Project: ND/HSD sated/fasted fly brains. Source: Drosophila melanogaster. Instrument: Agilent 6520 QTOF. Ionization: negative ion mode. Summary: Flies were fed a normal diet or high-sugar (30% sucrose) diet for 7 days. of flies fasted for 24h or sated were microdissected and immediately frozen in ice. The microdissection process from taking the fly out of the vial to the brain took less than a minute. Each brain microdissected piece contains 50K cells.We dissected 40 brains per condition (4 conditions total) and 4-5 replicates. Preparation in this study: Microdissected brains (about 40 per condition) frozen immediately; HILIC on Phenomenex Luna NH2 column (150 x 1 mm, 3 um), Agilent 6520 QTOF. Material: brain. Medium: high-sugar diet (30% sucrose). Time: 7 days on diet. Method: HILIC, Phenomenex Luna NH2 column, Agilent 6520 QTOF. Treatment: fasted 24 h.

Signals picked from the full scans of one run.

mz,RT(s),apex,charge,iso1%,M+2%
253.017,1799,1.1e3,-,-,-
339.897,1799,8.1e2,-,-,-
198.951,1799,6.6e2,-,-,-
612.785,1800,9.4e2,-,-,-
372.863,1800,7.0e2,-,-,-
193.054,1801,1.1e3,-,-,-
1002.922,1802,1.7e3,-,-,-
177.040,1802,1.1e3,-,-,-
117.000,1802,6.7e2,-,-,-
577.815,1803,1.1e3,-,-,-
265.151,1804,6.5e2,-,-,-
413.823,1808,9.5e2,-,-,-
312.984,1808,6.6e2,-,-,-
283.264,1810,1.2e3,-,-,-
711.480,1811,8.4e2,-,-,-
697.465,1811,6.7e2,-,-,-
186.975,1812,1.1e3,-,-,-
810.467,1812,8.2e2,-,-,-
958.968,1812,7.7e2,-,-,-
176.928,1813,1.1e3,-,-,-
724.486,1813,9.8e2,2,50,-
399.863,1813,8.3e2,-,-,-
374.853,1813,8.1e2,-,-,-
173.078,1813,7.1e2,-,-,-
312.906,1814,1.9e3,-,-,-
152.932,1814,9.4e2,-,-,-
174.058,1814,8.3e2,-,-,-
168.961,1814,7.0e2,-,-,-
622.824,1814,6.4e2,-,-,-
502.838,1815,6.9e2,-,-,-
416.875,1816,8.5e2,-,-,-
722.467,1816,6.6e2,-,-,-
371.865,1817,7.0e2,-,-,-
415.873,1818,1.2e3,-,-,-
682.785,1818,6.9e2,-,-,-
595.783,1818,6.4e2,-,-,-
442.867,1819,7.0e2,-,-,-
255.235,1822,1.9e3,-,-,-
314.904,1822,7.1e2,-,-,-
259.920,1823,8.0e2,-,-,-
997.010,1824,8.0e2,-,-,-
983.996,1826,1.2e3,-,-,-
413.875,1826,1.0e3,-,-,-
233.047,1826,7.8e2,-,-,-
501.835,1827,7.5e2,-,-,-
208.072,1828,1.5e3,-,-,-
533.811,1828,1.2e3,-,-,-
176.932,1828,8.5e2,-,-,-
287.912,1829,8.7e2,-,-,-
260.918,1830,8.6e2,-,-,-
314.904,1830,8.3e2,-,-,-
416.870,1830,7.8e2,-,-,-
227.201,1830,6.5e2,-,-,-
330.918,1831,7.4e2,-,-,-
214.912,1832,8.8e2,-,-,-
434.969,1832,8.0e2,-,-,-
177.040,1833,1.1e3,-,-,-
958.976,1834,6.5e2,-,-,-
247.047,1835,9.7e2,-,-,-
165.020,1836,1.0e3,-,-,-
311.908,1836,9.2e2,-,-,-
260.922,1836,6.6e2,-,-,-
364.887,1836,6.6e2,-,-,-
177.043,1837,1.2e3,-,-,-
294.889,1838,1.2e3,-,-,-
364.892,1838,7.2e2,-,-,-
724.482,1840,9.3e2,-,-,-
416.873,1840,8.1e2,-,-,-
356.999,1840,6.8e2,-,-,-
499.842,1841,9.2e2,-,-,-
997.013,1842,1.0e3,-,-,-
442.869,1842,7.8e2,-,-,-
417.075,1843,6.8e2,-,-,-
254.907,1843,6.6e2,-,-,-
285.099,1844,1.5e3,-,-,-
311.907,1844,7.7e2,-,-,-
265.152,1844,7.7e2,-,-,-
1031.984,1845,7.2e2,-,-,-
314.904,1846,7.5e2,-,-,-
358.879,1849,8.2e2,-,-,-
457.830,1850,1.6e3,-,-,-
520.848,1850,1.0e3,-,-,-
724.492,1850,7.4e2,-,-,-
352.860,1851,1.6e3,-,-,-
356.991,1851,9.1e2,-,-,-
330.915,1851,8.9e2,-,-,-
501.841,1851,7.0e2,-,-,-
441.873,1851,6.7e2,-,-,-
312.906,1852,1.7e3,-,-,-
150.939,1852,9.2e2,-,-,-
413.866,1854,8.7e2,-,-,-
260.919,1854,6.4e2,-,-,-
257.924,1856,1.3e3,-,-,-
209.068,1856,8.3e2,-,-,-
176.929,1856,7.7e2,-,-,-
259.922,1858,9.8e2,-,-,-
150.935,1858,8.5e2,-,-,-
247.054,1858,7.4e2,-,-,-
285.047,1859,1.4e3,-,-,-
455.832,1859,1.1e3,-,-,-
579.814,1862,1.1e3,-,-,-
227.202,1863,8.6e2,-,-,-
499.843,1863,7.3e2,-,-,-
272.883,1863,7.1e2,-,-,-
212.914,1863,7.0e2,-,-,-
314.904,1863,6.4e2,-,-,-
294.892,1864,1.0e3,-,-,-
807.990,1864,6.5e2,-,-,-
234.924,1865,1.7e3,-,-,-
724.486,1865,8.5e2,2,62,-
519.852,1865,7.5e2,-,-,-
958.966,1866,8.0e2,-,-,-
254.907,1866,6.6e2,-,-,-
199.172,1868,7.6e2,-,-,-
186.974,1869,9.5e2,-,-,-
441.869,1870,7.4e2,-,-,-
247.051,1871,8.9e2,-,-,-
138.936,1871,6.4e2,-,-,-
330.917,1872,6.8e2,-,-,-
458.831,1873,1.2e3,-,-,-
710.973,1873,1.0e3,-,-,-
177.039,1874,9.1e2,-,-,-
150.935,1874,9.0e2,-,-,-
294.889,1874,8.9e2,-,-,-
358.878,1874,7.7e2,-,-,-
536.804,1875,1.2e3,-,-,-
354.852,1875,7.5e2,-,-,-
199.169,1875,6.5e2,-,-,-
234.923,1876,1.6e3,-,-,-
196.904,1876,8.9e2,-,-,-
114.926,1876,7.9e2,-,-,-
435.083,1877,1.5e3,-,-,-
477.845,1878,7.5e2,-,-,-
413.873,1878,7.3e2,-,-,-
723.480,1879,1.5e3,-,-,-
311.907,1879,8.4e2,-,-,-
553.815,1880,7.4e2,-,-,-
416.871,1881,6.7e2,-,-,-
209.068,1882,8.7e2,-,-,-
441.872,1882,7.1e2,-,-,-
354.855,1882,6.6e2,-,-,-
233.924,1885,1.7e3,-,-,-
233.047,1885,8.9e2,-,-,-
260.918,1885,6.7e2,-,-,-
294.892,1886,8.7e2,-,-,-
399.863,1887,7.4e2,-,-,-
176.931,1887,7.1e2,-,-,-
442.871,1888,7.4e2,-,-,-
310.904,1889,1.9e3,-,-,-
435.087,1890,1.4e3,1,37,-
358.880,1890,9.3e2,-,-,-
227.202,1890,8.3e2,-,-,-
501.838,1890,7.0e2,-,-,-
214.914,1891,1.1e3,-,-,-
356.997,1891,8.4e2,-,-,-
711.470,1891,7.7e2,-,-,-
275.106,1891,7.6e2,-,-,-
247.051,1892,7.8e2,-,-,-
958.972,1892,7.4e2,-,-,-
141.018,1893,7.3e2,-,-,-
499.842,1893,7.2e2,-,-,-
455.834,1894,1.0e3,-,-,-
706.994,1894,6.6e2,-,-,-
150.937,1896,9.0e2,-,-,-
434.969,1896,7.9e2,-,-,-
711.480,1896,6.6e2,-,-,-
318.888,1897,1.2e3,-,-,-
257.924,1898,1.4e3,-,-,-
311.904,1898,7.4e2,-,-,-
314.901,1898,7.2e2,-,-,-
194.940,1899,1.4e3,-,-,-
285.102,1899,1.2e3,-,-,-
177.040,1900,1.0e3,-,-,-
1030.010,1900,8.3e2,-,-,-
413.824,1900,7.8e2,-,-,-
520.841,1900,7.1e2,-,-,-
430.834,1903,1.1e3,-,-,-
579.816,1903,8.2e2,-,-,-
439.877,1903,6.5e2,-,-,-
260.920,1903,6.4e2,-,-,-
656.794,1904,8.4e2,-,-,-
499.846,1904,6.8e2,-,-,-
413.871,1905,1.1e3,-,-,-
399.865,1905,6.7e2,-,-,-
435.083,1906,1.9e3,-,-,-
208.070,1906,1.8e3,-,-,-
536.811,1906,9.8e2,-,-,-
120.039,1906,8.6e2,-,-,-
294.892,1906,8.0e2,-,-,-
1000.925,1907,1.6e3,-,-,-
517.852,1907,1.0e3,-,-,-
416.872,1908,6.5e2,-,-,-
285.043,1909,1.1e3,-,-,-
193.056,1909,8.7e2,-,-,-
209.070,1909,6.9e2,-,-,-
205.159,1910,7.1e2,-,-,-
255.232,1912,1.9e3,-,-,-
356.993,1912,9.6e2,-,-,-
314.908,1912,6.7e2,-,-,-
156.948,1913,1.2e3,-,-,-
